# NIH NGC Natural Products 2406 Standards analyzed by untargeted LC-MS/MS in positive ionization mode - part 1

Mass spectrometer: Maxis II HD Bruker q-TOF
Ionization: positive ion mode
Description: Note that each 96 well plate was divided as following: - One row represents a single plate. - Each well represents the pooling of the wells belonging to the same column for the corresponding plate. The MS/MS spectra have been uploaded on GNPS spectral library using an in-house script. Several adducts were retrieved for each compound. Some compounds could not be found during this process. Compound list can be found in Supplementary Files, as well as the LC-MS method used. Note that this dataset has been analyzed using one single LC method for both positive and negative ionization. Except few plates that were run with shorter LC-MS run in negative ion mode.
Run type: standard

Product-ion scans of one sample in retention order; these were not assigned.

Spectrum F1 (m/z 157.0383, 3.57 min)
116.0116=7
104.0130=6
96.0052=5
95.0105=13
86.9933=9
86.0060=10
80.0223=2
79.0222=100

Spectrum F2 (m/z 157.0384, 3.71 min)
129.0478=2
109.9887=6
104.0147=6
96.0038=4
95.0099=12
94.9259=5
86.0322=6
79.0228=100

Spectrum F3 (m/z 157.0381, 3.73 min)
116.9941=2
104.0133=14
95.9996=5
95.0085=14
86.0059=11
80.0271=4
79.0218=100
76.9983=3

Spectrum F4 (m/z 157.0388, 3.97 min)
108.0101=7
97.0312=6
86.9934=5
86.0006=12
80.0246=3
79.0224=100

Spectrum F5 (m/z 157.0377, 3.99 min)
125.0082=4
104.0168=8
95.0076=11
87.9068=3
86.0039=5
80.0199=4
79.0220=100

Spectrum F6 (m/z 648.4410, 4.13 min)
631.4062=45
505.2707=11
335.2604=27
291.2294=32
279.1444=23
253.1371=7
247.2089=56
237.1332=9
235.1321=16
219.1237=12
211.1358=7
209.1148=18
191.0915=15
177.1171=19
175.1001=30
165.0876=9
163.1113=14
147.0601=7
136.0718=8
135.0785=18
133.0889=20
131.0695=21
121.0641=11
104.0436=20
103.0748=7
103.0412=100
97.1016=9
87.0448=31

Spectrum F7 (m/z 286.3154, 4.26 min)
185.9342=55
115.0543=27
79.0287=100

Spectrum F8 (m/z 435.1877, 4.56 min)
380.1203=22
379.1193=100
363.7847=3
362.1047=9
362.0057=4
361.1105=20
346.0828=12
307.0577=6
302.0952=4
300.0752=6
289.0804=6
249.0796=12
248.0807=5
232.0701=6
231.0662=42
213.0540=36
207.0272=6
195.0281=10
189.0590=4
189.0231=9
185.0643=5
169.0624=5
159.0451=8
157.0649=4
153.0707=4
135.0797=16
135.0466=9
132.0615=4

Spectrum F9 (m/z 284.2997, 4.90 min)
284.2971=100
240.2691=4
140.8695=4
102.0916=4
88.0767=5

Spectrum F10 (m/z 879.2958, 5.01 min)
473.1025=26
472.1092=14
471.1045=100
286.0353=5
173.1162=3
172.1154=41
128.1449=2
116.0533=26

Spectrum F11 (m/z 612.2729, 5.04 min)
555.3438=3
548.0104=4
508.1742=7
425.1921=4
390.9511=2
360.0170=4
299.1813=5
285.0124=4
237.0621=3
236.0630=16
236.0348=4
226.0364=3
225.0435=4
205.0992=3
204.0884=49
195.0001=4
177.0940=3
173.1183=8
172.1161=100
164.0059=3
150.0211=4
149.9012=9
130.0620=3
128.1449=7
119.0849=4
116.0545=51

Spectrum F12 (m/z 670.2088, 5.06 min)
468.1073=8
467.1084=21
466.1125=100
466.0647=8
465.1128=12
464.1110=13
433.1358=3
298.0514=3
281.0395=3
261.0308=5
245.0560=2
236.9965=2
229.0364=3
219.0200=4
207.0002=3
205.0063=9
172.1157=18
170.0995=2
140.1414=2
128.1452=3
116.0543=11
